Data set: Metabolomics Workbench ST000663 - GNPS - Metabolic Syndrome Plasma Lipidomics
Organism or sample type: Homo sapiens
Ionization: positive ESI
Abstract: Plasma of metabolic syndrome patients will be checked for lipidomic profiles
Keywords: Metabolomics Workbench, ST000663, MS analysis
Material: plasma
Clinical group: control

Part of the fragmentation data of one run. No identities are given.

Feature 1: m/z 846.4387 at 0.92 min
[119.0859 = 11, 133.0649 = 1, 135.0803 = 3, 281.1378 = 8, 397.1984 = 3, 415.2103 = 100, 432.2360 = 32, 846.4388 = 13]

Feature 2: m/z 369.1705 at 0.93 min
[83.0467 = 6, 105.0686 = 8, 121.0662 = 16, 133.0651 = 100, 145.1000 = 56, 153.0873 = 5, 158.0714 = 27, 173.0957 = 89, 177.0876 = 25, 181.0270 = 6, 219.1037 = 34, 249.1042 = 13, 278.0825 = 21, 313.1243 = 42]

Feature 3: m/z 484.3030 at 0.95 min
[88.1134 = 49, 100.1108 = 10, 291.2340 = 7, 389.3445 = 6, 403.3530 = 37, 413.3410 = 32, 431.3524 = 51, 448.3543 = 5, 449.2678 = 8, 449.3669 = 46, 466.3741 = 10, 467.1501 = 5, 467.3732 = 10, 484.3040 = 100]

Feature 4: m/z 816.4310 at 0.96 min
[119.0857 = 16, 133.0648 = 10, 251.1258 = 33, 263.1288 = 9, 281.1405 = 9, 385.1993 = 30, 402.2242 = 24, 415.2113 = 100, 432.2349 = 43, 438.1968 = 8, 439.2448 = 24, 457.2544 = 13, 474.2826 = 23, 816.4263 = 19]

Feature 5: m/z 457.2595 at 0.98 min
[59.0636 = 15, 119.0835 = 21, 133.1004 = 28, 135.0768 = 12, 161.1316 = 65, 175.1122 = 6, 256.9622 = 16, 279.2216 = 5, 337.2030 = 25, 355.2160 = 12, 397.1191 = 12, 397.2272 = 5, 403.3177 = 5, 457.2607 = 100]

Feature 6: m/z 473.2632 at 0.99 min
[59.0628 = 33, 88.1125 = 1, 303.1602 = 1, 331.8582 = 1, 409.1759 = 1, 413.1668 = 1, 471.7429 = 1, 473.2635 = 100]

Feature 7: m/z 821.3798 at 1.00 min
[397.1853 = 2, 406.1583 = 2, 407.1817 = 75, 407.2405 = 3, 409.2010 = 2, 421.2029 = 9, 422.2163 = 3, 423.1577 = 21, 423.2148 = 2, 437.1915 = 100, 439.1942 = 2, 453.1671 = 27, 479.2444 = 12, 717.2281 = 3]

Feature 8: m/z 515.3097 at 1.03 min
[59.0632 = 17, 100.1108 = 1, 119.0860 = 3, 120.0898 = 1, 229.1072 = 1, 414.1868 = 1, 434.3684 = 1, 455.1482 = 1, 473.1505 = 2, 479.3722 = 1, 479.4015 = 1, 497.3486 = 1, 515.3103 = 100]

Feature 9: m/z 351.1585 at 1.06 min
[119.0860 = 6, 193.0647 = 53, 202.0750 = 10, 203.0859 = 5, 215.0893 = 4, 221.0563 = 4, 221.0919 = 10, 231.0797 = 15, 233.0601 = 7, 233.0937 = 9, 234.0727 = 6, 249.0984 = 4, 259.0717 = 24, 277.0846 = 100]

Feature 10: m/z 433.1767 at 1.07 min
[107.0869 = 4, 107.0937 = 6, 108.0896 = 6, 119.0864 = 42, 120.0889 = 19, 129.0568 = 8, 135.0789 = 26, 136.0834 = 8, 282.1396 = 14, 321.0412 = 5, 414.8899 = 7, 415.2113 = 21, 416.2134 = 100, 433.1730 = 11]

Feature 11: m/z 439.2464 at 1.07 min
[83.0525 = 4, 88.1137 = 13, 115.0577 = 2, 119.0865 = 100, 133.0613 = 24, 214.9506 = 22, 239.1505 = 13, 257.9701 = 10, 258.9389 = 3, 258.9661 = 3, 261.1123 = 55, 263.1299 = 4, 274.9753 = 5]

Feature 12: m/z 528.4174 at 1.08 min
[88.1135 = 15, 119.0867 = 12, 157.0838 = 11, 285.1827 = 11, 305.2497 = 15, 349.3054 = 24, 351.2551 = 29, 387.2540 = 21, 415.2148 = 18, 457.3696 = 35, 475.3656 = 84, 493.3931 = 100, 511.3740 = 20, 511.4056 = 61]

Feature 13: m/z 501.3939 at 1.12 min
[133.0690 = 12, 167.0886 = 14, 248.9254 = 8, 264.1360 = 17, 265.1423 = 9, 398.1994 = 16, 419.1814 = 22, 439.2823 = 22, 441.1967 = 6, 483.3896 = 17, 501.3875 = 100]

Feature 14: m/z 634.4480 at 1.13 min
[87.0459 = 3, 89.0607 = 5, 133.0862 = 9, 177.1102 = 5, 283.1068 = 3, 339.1708 = 11, 340.2568 = 3, 356.1989 = 6, 494.3156 = 3, 574.2363 = 4, 574.3508 = 3, 617.4175 = 21, 625.9166 = 3, 634.4515 = 100]

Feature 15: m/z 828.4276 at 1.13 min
[119.0840 = 11, 135.0807 = 3, 263.1259 = 3, 281.1384 = 7, 295.1224 = 1, 397.2014 = 8, 413.8823 = 2, 414.2312 = 2, 415.2094 = 100, 431.1796 = 1, 432.2364 = 44, 828.4313 = 6]

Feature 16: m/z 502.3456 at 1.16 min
[71.0900 = 16, 88.1132 = 72, 119.0803 = 20, 121.0633 = 33, 169.1264 = 14, 191.1048 = 15, 205.1454 = 16, 209.1103 = 16, 263.2374 = 18, 415.2121 = 15, 449.3614 = 31, 485.3870 = 41, 493.8264 = 100, 493.8462 = 65]

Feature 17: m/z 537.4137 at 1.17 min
[184.0734 = 12, 279.2283 = 10, 282.0546 = 15, 379.2739 = 18, 389.3319 = 38, 393.1227 = 12, 419.3145 = 13, 501.4035 = 36, 502.3910 = 26, 519.4012 = 25, 519.4396 = 11, 520.2070 = 25, 520.3970 = 14, 537.4067 = 100]

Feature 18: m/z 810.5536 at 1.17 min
[119.0853 = 2, 133.0853 = 1, 207.1007 = 2, 263.1276 = 13, 291.2314 = 2, 397.2002 = 100, 414.2267 = 5, 793.5259 = 9, 810.5541 = 78]

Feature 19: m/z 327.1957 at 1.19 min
[91.0570 = 4, 103.0402 = 11, 119.0843 = 100, 133.0629 = 10, 144.0972 = 3, 147.0797 = 17, 151.0801 = 3, 152.0606 = 14, 153.0694 = 6, 159.1172 = 13, 215.0260 = 15, 235.1447 = 12, 251.0353 = 6, 253.1582 = 19]

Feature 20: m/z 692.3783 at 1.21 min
[57.0736 = 1, 119.0856 = 3, 135.0803 = 1, 149.0228 = 26, 205.0864 = 24, 207.1010 = 3, 223.0967 = 3, 263.1280 = 16, 279.1576 = 100, 296.1854 = 3, 397.1995 = 85, 414.2327 = 8, 692.3721 = 5]

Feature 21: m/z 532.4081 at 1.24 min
[89.0612 = 15, 121.0649 = 11, 133.0874 = 19, 177.1130 = 17, 233.1859 = 11, 277.2164 = 18, 303.2261 = 10, 321.2506 = 15, 403.2291 = 26, 473.2020 = 27, 489.2503 = 10, 514.3901 = 15, 515.3618 = 100, 515.3844 = 15]

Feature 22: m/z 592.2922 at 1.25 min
[104.1053 = 30, 184.0728 = 20, 188.9637 = 13, 195.0380 = 10, 204.0412 = 10, 215.9450 = 3, 247.2085 = 4, 419.1844 = 9, 473.1843 = 20, 532.2567 = 37, 562.3060 = 27, 575.2089 = 17, 575.2281 = 100]

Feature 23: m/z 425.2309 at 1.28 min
[85.0281 = 36, 133.0660 = 100, 135.0786 = 4, 141.0926 = 9, 177.1269 = 10, 233.1252 = 8, 291.1555 = 19]

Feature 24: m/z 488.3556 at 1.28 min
[107.0893 = 8, 119.0869 = 28, 133.0645 = 21, 135.0772 = 13, 233.1914 = 9, 249.1118 = 24, 277.2191 = 14, 281.1370 = 9, 321.2430 = 12, 359.1999 = 15, 415.2149 = 22, 471.2734 = 31, 471.3292 = 100, 488.3512 = 64]

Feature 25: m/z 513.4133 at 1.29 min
[59.0637 = 50, 184.0721 = 35, 281.2462 = 29, 299.2613 = 30, 317.2652 = 53, 432.4031 = 36, 442.3780 = 27, 459.3705 = 37, 460.3829 = 28, 478.3733 = 28, 478.3863 = 56, 495.1528 = 29, 496.4056 = 100, 505.3216 = 77]

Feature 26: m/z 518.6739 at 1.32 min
[86.0959 = 15, 104.1086 = 19, 184.0712 = 100, 319.1892 = 17, 415.2035 = 33, 438.4047 = 24, 455.1952 = 64, 465.3096 = 70, 473.1953 = 25, 483.3171 = 20, 483.3562 = 31, 487.7736 = 20, 500.3796 = 16, 501.2340 = 21]

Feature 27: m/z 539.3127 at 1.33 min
[104.1074 = 11, 184.0717 = 2, 319.1943 = 7, 337.2067 = 2, 337.2747 = 3, 443.2562 = 3, 455.1826 = 14, 473.1932 = 4, 499.2046 = 3, 502.2567 = 3, 502.3250 = 16, 504.4131 = 3, 509.7717 = 6, 539.3127 = 100]

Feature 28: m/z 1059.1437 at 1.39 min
[104.1071 = 1, 502.3253 = 1, 518.3226 = 1, 520.3362 = 39, 521.3368 = 1, 542.3151 = 2, 798.9464 = 1, 798.9782 = 2, 799.4783 = 3, 799.9894 = 1, 974.5322 = 1, 975.5020 = 1, 1018.5492 = 1, 1059.1405 = 100]

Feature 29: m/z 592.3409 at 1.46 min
[89.0606 = 7, 133.0860 = 14, 247.2067 = 11, 248.2072 = 10, 291.2316 = 11, 292.2346 = 15, 293.2404 = 9, 448.2614 = 10, 449.2655 = 10, 533.2594 = 22, 574.4017 = 42, 575.2319 = 15, 575.4039 = 100, 592.3371 = 55]

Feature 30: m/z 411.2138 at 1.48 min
[101.0253 = 8, 107.0857 = 7, 119.0843 = 15, 133.0648 = 12, 133.0985 = 21, 135.0792 = 18, 147.0795 = 10, 149.0215 = 14, 149.0987 = 25, 207.1000 = 19, 221.1158 = 30, 263.1230 = 23, 277.1388 = 17, 411.2154 = 100]

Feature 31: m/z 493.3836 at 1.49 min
[251.0480 = 32, 363.1754 = 39, 364.1779 = 44, 412.1051 = 6, 415.3565 = 44, 420.2314 = 56, 420.2545 = 11, 433.2589 = 6, 433.3639 = 51, 439.3501 = 34, 475.3719 = 33, 475.3821 = 36, 476.1733 = 24, 476.2934 = 100]

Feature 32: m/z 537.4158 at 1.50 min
[184.0742 = 9, 339.2553 = 8, 369.2803 = 8, 433.1548 = 7, 433.1698 = 8, 457.3565 = 7, 466.3753 = 9, 478.2420 = 9, 484.3781 = 8, 496.3305 = 11, 497.3393 = 8, 502.3956 = 52, 520.4041 = 36, 537.4123 = 100]

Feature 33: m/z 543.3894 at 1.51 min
[59.0628 = 7, 102.1290 = 5, 104.1081 = 3, 179.1084 = 2, 219.1776 = 8, 223.0522 = 3, 349.1623 = 2, 483.2472 = 10, 483.2799 = 4, 484.2498 = 48, 487.1534 = 2, 508.2762 = 3, 525.3365 = 3, 543.3969 = 100]

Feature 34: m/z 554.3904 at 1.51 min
[184.0732 = 47, 297.0892 = 1, 355.0706 = 2, 421.3663 = 1, 478.3105 = 4, 478.3408 = 2, 496.3378 = 100, 496.3792 = 2, 501.4004 = 4, 519.4029 = 3, 537.4150 = 3]

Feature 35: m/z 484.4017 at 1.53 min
[88.1119 = 87, 119.0893 = 8, 245.2290 = 11, 263.2395 = 35, 279.2308 = 10, 281.2423 = 8, 403.3440 = 11, 403.3695 = 9, 407.3690 = 16, 413.3367 = 30, 431.3531 = 51, 449.3557 = 45, 467.3748 = 41, 484.3961 = 100]

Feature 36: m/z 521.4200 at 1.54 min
[86.0974 = 7, 104.1083 = 25, 105.1112 = 11, 124.9977 = 8, 184.0724 = 100, 185.0754 = 25, 338.2723 = 7, 391.3523 = 9, 457.4132 = 8, 467.3868 = 10, 503.3318 = 48, 503.4094 = 22, 519.6735 = 17, 521.4172 = 70]

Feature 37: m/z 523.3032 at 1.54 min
[86.0990 = 1, 125.0016 = 1, 184.0727 = 13, 185.0738 = 3, 434.1573 = 1, 478.3243 = 2, 505.3307 = 1, 521.6254 = 3, 523.3002 = 100]

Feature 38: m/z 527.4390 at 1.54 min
[59.0645 = 32, 104.1070 = 42, 184.0719 = 83, 240.0958 = 36, 478.3258 = 81, 510.3187 = 63, 527.4324 = 100]

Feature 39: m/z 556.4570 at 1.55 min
[223.1687 = 4, 343.2643 = 6, 379.2838 = 10, 391.3567 = 10, 405.3663 = 3, 415.2833 = 7, 467.3914 = 6, 485.3975 = 6, 498.3438 = 17, 503.4059 = 26, 521.4157 = 100, 526.3044 = 7, 539.4299 = 25, 556.4516 = 4]

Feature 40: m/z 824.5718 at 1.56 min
[133.0876 = 2, 184.0704 = 2, 305.2408 = 2, 353.2251 = 1, 414.3232 = 1, 478.3474 = 1, 496.3374 = 22, 497.3398 = 38, 498.3445 = 26, 596.2989 = 2, 764.4959 = 3, 807.5407 = 9, 807.5880 = 2, 824.5687 = 100]

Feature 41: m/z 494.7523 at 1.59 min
[121.0614 = 6, 183.0442 = 24, 184.0736 = 40, 229.0032 = 70, 379.0982 = 54, 435.1622 = 93, 458.3624 = 16, 458.3790 = 13, 459.3545 = 24, 476.3772 = 44, 476.4033 = 33, 477.2055 = 30, 477.2206 = 100, 477.2921 = 22]

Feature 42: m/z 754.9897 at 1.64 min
[104.1069 = 9, 184.0733 = 9, 386.0595 = 3, 426.3523 = 2, 428.3606 = 3, 459.2456 = 19, 478.3233 = 9, 496.3377 = 92, 507.3228 = 5, 518.3193 = 100, 598.2785 = 4, 606.3667 = 1, 654.2966 = 2, 754.9885 = 95]

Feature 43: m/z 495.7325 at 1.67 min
[104.1078 = 21, 124.9988 = 8, 184.0728 = 100, 229.0026 = 14, 230.0124 = 4, 313.2689 = 13, 375.1765 = 12, 417.3752 = 6, 436.1691 = 30, 441.3772 = 20, 459.3853 = 12, 477.3905 = 23, 478.2156 = 23, 478.3276 = 70]

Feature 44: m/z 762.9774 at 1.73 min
[104.1076 = 9, 184.0746 = 8, 370.3053 = 4, 496.3544 = 9, 515.3121 = 13, 518.3188 = 9, 522.3596 = 10, 523.3633 = 4, 528.3060 = 8, 528.8187 = 4, 529.3163 = 5, 544.3356 = 9, 702.3041 = 4, 762.9762 = 100]

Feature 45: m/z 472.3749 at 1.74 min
[89.0613 = 5, 121.0657 = 12, 133.0860 = 10, 147.0757 = 3, 165.0909 = 13, 177.1115 = 5, 209.1165 = 6, 261.2225 = 8, 271.1566 = 4, 305.2377 = 3, 305.2549 = 9, 315.1797 = 78, 455.2473 = 6, 455.3348 = 100]

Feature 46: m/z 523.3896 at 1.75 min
[60.0833 = 1, 86.0982 = 5, 104.1077 = 24, 105.1110 = 6, 124.9999 = 7, 166.0625 = 2, 184.0732 = 100, 185.0759 = 31, 258.1095 = 3, 339.2889 = 2, 340.2924 = 6, 446.2738 = 3, 505.3473 = 45, 521.6823 = 4]

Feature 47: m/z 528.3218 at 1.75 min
[104.1078 = 18, 161.0186 = 4, 184.0738 = 4, 339.2920 = 11, 345.3004 = 5, 387.2837 = 6, 425.2642 = 9, 451.2773 = 3, 469.2910 = 72, 478.3153 = 3, 478.3318 = 5, 498.7896 = 4, 504.3422 = 8, 528.3218 = 100]

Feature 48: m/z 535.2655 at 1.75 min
[59.0629 = 18, 104.1093 = 2, 104.1327 = 1, 119.0857 = 1, 184.0721 = 1, 256.9547 = 1, 379.1150 = 2, 414.9505 = 3, 432.9636 = 3, 475.3028 = 1, 504.3433 = 2, 504.3605 = 1, 518.3862 = 1, 535.2723 = 100]

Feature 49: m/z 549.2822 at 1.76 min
[59.0636 = 57, 104.1067 = 12, 125.0030 = 8, 133.0638 = 13, 184.0723 = 52, 251.9506 = 8, 255.0116 = 8, 336.1869 = 27, 339.2925 = 12, 504.3386 = 75, 516.1912 = 18, 519.2462 = 55, 522.3510 = 15, 549.2762 = 100]

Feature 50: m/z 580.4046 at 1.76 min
[104.1074 = 3, 184.0727 = 14, 497.0898 = 3, 504.3430 = 7, 522.3530 = 100, 531.2717 = 2, 539.1368 = 3, 580.4062 = 11]

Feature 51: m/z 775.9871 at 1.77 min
[104.1092 = 20, 184.0712 = 14, 496.3420 = 6, 497.3338 = 7, 522.3555 = 66, 523.3657 = 39, 524.3641 = 11, 528.8239 = 23, 541.3237 = 34, 541.8273 = 31, 544.3222 = 10, 775.9891 = 100]

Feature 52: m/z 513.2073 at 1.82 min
[95.0881 = 2, 133.0990 = 1, 184.0713 = 2, 186.0786 = 5, 187.0166 = 2, 250.9838 = 17, 319.1959 = 2, 393.1770 = 6, 441.3725 = 5, 457.1542 = 100, 459.3737 = 3, 461.8727 = 1, 477.3893 = 2, 513.2001 = 7]

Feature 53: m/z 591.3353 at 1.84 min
[59.0614 = 4, 133.0843 = 18, 184.0743 = 6, 450.7408 = 7, 531.3333 = 10, 541.8356 = 8, 555.4319 = 8, 591.3320 = 100]

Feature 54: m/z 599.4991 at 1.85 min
[59.0630 = 4, 319.1941 = 100, 337.2049 = 25]

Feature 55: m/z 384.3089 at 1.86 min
[71.0857 = 3, 85.1018 = 5, 89.0614 = 7, 93.0720 = 3, 121.0651 = 24, 133.0644 = 4, 133.0854 = 4, 139.0764 = 4, 149.0297 = 6, 165.0895 = 18, 227.1258 = 100, 324.1890 = 6, 367.1998 = 6, 367.2833 = 13]

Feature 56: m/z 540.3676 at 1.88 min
[104.1059 = 6, 184.0724 = 10, 327.2018 = 4, 467.1928 = 3, 469.3962 = 11, 480.3393 = 6, 482.3598 = 18, 487.4069 = 12, 499.2018 = 3, 505.4227 = 29, 522.3568 = 4, 523.2593 = 5, 523.4325 = 14, 540.3651 = 100]

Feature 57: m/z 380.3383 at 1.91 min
[133.0916 = 2, 149.0201 = 2, 195.1169 = 2, 251.0490 = 23, 291.1921 = 3, 318.1816 = 2, 319.1964 = 14, 320.1981 = 100, 321.1920 = 2, 321.2135 = 1, 337.2026 = 9, 338.2093 = 24, 363.3094 = 23, 380.3372 = 9]

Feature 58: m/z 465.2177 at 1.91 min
[119.0852 = 15, 147.0178 = 11, 197.0732 = 16, 220.1239 = 48, 222.1353 = 10, 223.1499 = 11, 235.1479 = 100, 237.1641 = 47, 259.0097 = 12, 299.1350 = 11, 313.1321 = 15, 331.1439 = 47, 447.3410 = 15, 465.2236 = 17]

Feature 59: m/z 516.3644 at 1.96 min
[104.1069 = 5, 119.0898 = 1, 131.0088 = 2, 161.0177 = 4, 203.1776 = 1, 327.2886 = 10, 333.3064 = 2, 413.2616 = 7, 457.2903 = 55, 460.1764 = 1, 481.0658 = 2, 499.3687 = 8, 514.7173 = 2, 516.3639 = 100]

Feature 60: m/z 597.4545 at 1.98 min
[104.1077 = 4, 184.0728 = 11, 477.1591 = 2, 477.1856 = 13, 492.3470 = 6, 495.1929 = 7, 499.0946 = 3, 500.1027 = 4, 510.3540 = 100, 537.2160 = 2, 561.5108 = 4, 579.4905 = 4, 580.4769 = 3, 597.4482 = 28]

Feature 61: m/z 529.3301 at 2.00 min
[104.1063 = 7, 162.9441 = 1, 286.9287 = 2, 327.2850 = 3, 346.9698 = 1, 433.2715 = 1, 445.1927 = 5, 445.2300 = 1, 473.1270 = 31, 490.7875 = 2, 492.3438 = 15, 499.8028 = 3, 527.6267 = 1, 529.3267 = 100]

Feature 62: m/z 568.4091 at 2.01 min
[104.1079 = 2, 184.0730 = 12, 492.3429 = 3, 508.7083 = 1, 510.3505 = 100, 568.4021 = 11]

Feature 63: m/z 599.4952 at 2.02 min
[59.0644 = 26, 104.1081 = 27, 185.0783 = 24, 219.1768 = 77, 319.1858 = 100, 435.1584 = 40, 458.7452 = 26, 470.2218 = 30, 492.3467 = 30, 510.3510 = 27, 512.3628 = 72, 526.2767 = 47, 529.3196 = 40, 581.3792 = 26]

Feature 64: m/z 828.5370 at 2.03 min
[104.1072 = 2, 492.2709 = 3, 492.3029 = 2, 492.3624 = 2, 510.3572 = 2, 529.3333 = 3, 531.2443 = 2, 531.2752 = 2, 532.3418 = 2, 548.3060 = 10, 688.3279 = 2, 792.4885 = 3, 811.3903 = 2, 828.5333 = 100]

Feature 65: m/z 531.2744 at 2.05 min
[104.1105 = 6, 119.0861 = 48, 133.0651 = 8, 235.1483 = 6, 263.1284 = 9, 307.1146 = 6, 359.1982 = 3, 397.1997 = 11, 411.1862 = 2, 471.3071 = 6, 472.2838 = 33, 493.3472 = 8, 514.3864 = 2, 531.2711 = 100]

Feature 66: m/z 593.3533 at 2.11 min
[277.2133 = 14, 279.2303 = 13, 280.2389 = 14, 480.0455 = 20, 495.0722 = 22, 496.0768 = 88, 533.3505 = 27, 537.1004 = 20, 557.4521 = 45, 558.4461 = 30, 575.4641 = 35, 576.1611 = 16, 576.4676 = 15, 593.3565 = 100]

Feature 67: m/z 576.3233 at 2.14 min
[88.1133 = 21, 111.0445 = 1, 119.0855 = 16, 133.0656 = 4, 235.1490 = 1, 243.1022 = 1, 263.1282 = 6, 307.1222 = 1, 397.2006 = 5, 411.1845 = 3, 433.1489 = 2, 531.2725 = 35, 574.4880 = 1, 576.3254 = 100]

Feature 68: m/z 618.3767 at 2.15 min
[88.1134 = 29, 119.0862 = 1, 397.1998 = 1, 531.2751 = 2, 616.4045 = 1, 618.3762 = 100]

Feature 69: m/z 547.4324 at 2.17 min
[59.0632 = 73, 146.9803 = 26, 267.2138 = 26, 341.3052 = 10, 341.3204 = 13, 342.3089 = 38, 397.3073 = 11, 443.3248 = 6, 487.2717 = 13, 487.3077 = 22, 488.2794 = 100, 493.3909 = 7, 529.4309 = 21, 547.4291 = 38]

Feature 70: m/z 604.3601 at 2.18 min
[74.0983 = 10, 531.2738 = 12, 604.3615 = 100]

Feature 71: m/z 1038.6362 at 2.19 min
[119.0845 = 5, 237.1574 = 6, 263.1246 = 5, 398.1985 = 5, 411.1900 = 3, 508.3745 = 78, 531.2695 = 55, 532.2764 = 100, 533.2795 = 94, 546.3474 = 11, 548.2986 = 18, 549.3008 = 32, 550.3060 = 45, 1038.6390 = 24]

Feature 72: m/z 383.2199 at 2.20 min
[59.0622 = 5, 69.0747 = 6, 119.0832 = 100, 119.0958 = 15, 133.0623 = 32, 207.0953 = 39, 207.1099 = 49, 249.1491 = 11]

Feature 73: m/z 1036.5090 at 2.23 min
[119.0855 = 4, 263.1278 = 3, 307.1101 = 3, 397.1983 = 7, 411.1771 = 5, 506.3574 = 2, 524.3632 = 3, 531.2716 = 100, 546.3500 = 2, 547.3235 = 2, 548.2999 = 39, 805.0367 = 1, 976.6343 = 2, 1036.5050 = 30]

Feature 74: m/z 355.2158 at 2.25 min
[56.9673 = 1, 98.9744 = 2, 119.0838 = 2, 294.2559 = 1, 295.1933 = 100, 313.2043 = 46, 331.2152 = 4, 355.2122 = 14]

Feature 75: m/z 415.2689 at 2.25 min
[98.9756 = 2, 119.0850 = 2, 225.1172 = 2, 295.1927 = 100, 296.1901 = 1, 303.0861 = 1, 313.2044 = 44, 331.2144 = 4, 355.2148 = 22, 373.2266 = 5, 373.2524 = 2]

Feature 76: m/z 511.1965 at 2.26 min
[104.1080 = 3, 151.1498 = 1, 184.0633 = 2, 184.0742 = 10, 251.1991 = 15, 252.2054 = 4, 355.2180 = 10, 391.1357 = 5, 455.1331 = 48, 455.1681 = 5, 511.1917 = 100]

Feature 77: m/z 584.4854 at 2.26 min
[184.0704 = 10, 251.1996 = 44, 269.2155 = 13, 277.2121 = 8, 277.2236 = 11, 279.2240 = 15, 281.2401 = 8, 513.4270 = 13, 526.3703 = 38, 526.3849 = 11, 531.4302 = 15, 549.4460 = 84, 567.4577 = 100, 584.4886 = 30]

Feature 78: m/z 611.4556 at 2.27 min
[277.2167 = 8, 279.2331 = 11, 280.2316 = 8, 295.1919 = 100, 313.2035 = 48, 331.2059 = 7, 355.2133 = 9, 524.3670 = 10, 540.4523 = 8, 551.4339 = 66, 558.4571 = 14, 569.4399 = 12, 576.4680 = 29, 594.4830 = 25]

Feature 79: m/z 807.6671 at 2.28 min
[184.0729 = 9, 295.1906 = 46, 313.2027 = 48, 331.2218 = 8, 491.2971 = 7, 509.1353 = 9, 551.3259 = 12, 551.4271 = 100, 569.4540 = 32, 649.4096 = 11, 687.3773 = 11, 747.3862 = 9, 747.4172 = 3, 747.4672 = 9]

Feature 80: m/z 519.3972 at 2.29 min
[237.1438 = 2, 239.1629 = 21, 240.1765 = 2, 295.1855 = 4, 295.2001 = 2, 295.2131 = 2, 303.2301 = 6, 313.2046 = 2, 403.3481 = 2, 407.1295 = 2, 462.2032 = 3, 501.4012 = 18, 517.7303 = 2, 519.3973 = 100]

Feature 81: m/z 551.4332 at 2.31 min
[119.0867 = 33, 120.0891 = 19, 133.0643 = 15, 184.0731 = 15, 237.1633 = 27, 238.1665 = 28, 280.1244 = 9, 295.1932 = 12, 310.1368 = 9, 313.2070 = 11, 414.1997 = 14, 507.3510 = 9, 534.2921 = 100, 551.4323 = 12]

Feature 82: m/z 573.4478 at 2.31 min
[368.3298 = 6, 439.3022 = 6, 453.1802 = 100, 459.3441 = 6, 471.1899 = 55, 471.2122 = 12, 513.2091 = 16, 513.3107 = 22, 513.3369 = 9, 531.2958 = 7, 531.3154 = 7, 531.3474 = 10, 555.4318 = 15, 571.4514 = 7]

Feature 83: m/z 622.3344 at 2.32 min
[104.1106 = 8, 162.9464 = 4, 184.0694 = 1, 447.2104 = 8, 459.2257 = 6, 461.2252 = 3, 477.2390 = 3, 503.2347 = 1, 503.2578 = 3, 506.2881 = 12, 562.3075 = 10, 562.3304 = 9, 605.2896 = 2, 622.3356 = 100]

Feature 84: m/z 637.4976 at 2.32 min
[104.1071 = 3, 184.0752 = 4, 321.2300 = 1, 411.1556 = 2, 506.3606 = 4, 518.2217 = 1, 521.2635 = 6, 521.2847 = 3, 524.3570 = 3, 577.3015 = 4, 577.3402 = 1, 577.3996 = 3, 620.4212 = 2, 637.4979 = 100]

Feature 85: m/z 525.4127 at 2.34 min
[60.0827 = 1, 86.0978 = 5, 104.1079 = 26, 105.1110 = 7, 124.9999 = 7, 166.0621 = 2, 184.0730 = 100, 185.0760 = 33, 258.1086 = 3, 341.3046 = 2, 342.3074 = 8, 448.2868 = 3, 507.3619 = 53, 523.6899 = 4]

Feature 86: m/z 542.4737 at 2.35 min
[184.0728 = 30, 185.0720 = 14, 193.1521 = 12, 319.3126 = 13, 453.4153 = 19, 471.4242 = 100, 489.4214 = 98, 506.4162 = 20, 507.3272 = 15, 507.4358 = 74, 524.4226 = 16, 524.4436 = 12, 525.3635 = 28, 525.4421 = 61]

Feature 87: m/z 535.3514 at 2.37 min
[104.1067 = 15, 184.0716 = 24, 195.0556 = 5, 237.1629 = 4, 295.1926 = 3, 341.3066 = 6, 487.2428 = 3, 487.2795 = 34, 490.3135 = 12, 506.3591 = 34, 508.2944 = 3, 508.3233 = 6, 524.3704 = 83, 535.3551 = 100]

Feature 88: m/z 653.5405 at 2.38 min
[59.0626 = 17, 123.0909 = 1, 186.0708 = 1, 259.1720 = 3, 321.2137 = 1, 524.3558 = 5, 525.3702 = 7, 563.3030 = 4, 580.2368 = 6, 636.2862 = 10, 653.5400 = 100]

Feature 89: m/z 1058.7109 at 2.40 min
[506.3626 = 1, 524.3679 = 13, 525.3735 = 4, 526.3743 = 2, 546.3502 = 3, 562.3175 = 1, 797.0375 = 1, 980.6226 = 1, 1047.7321 = 19, 1058.7174 = 100]

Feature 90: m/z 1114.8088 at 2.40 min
[487.2774 = 5, 524.3688 = 30, 525.3739 = 4, 526.3685 = 2, 546.3486 = 100, 547.3597 = 2, 548.3657 = 2, 582.4165 = 2, 617.4724 = 1, 1114.8140 = 83]

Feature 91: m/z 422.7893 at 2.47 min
[112.9927 = 4, 184.0722 = 13, 239.2346 = 5, 313.2737 = 17, 321.2095 = 100, 323.2309 = 10, 339.2202 = 33, 341.2386 = 4, 381.2276 = 13, 387.3104 = 49, 404.3592 = 5, 405.2978 = 4, 405.3241 = 13, 422.7872 = 22]
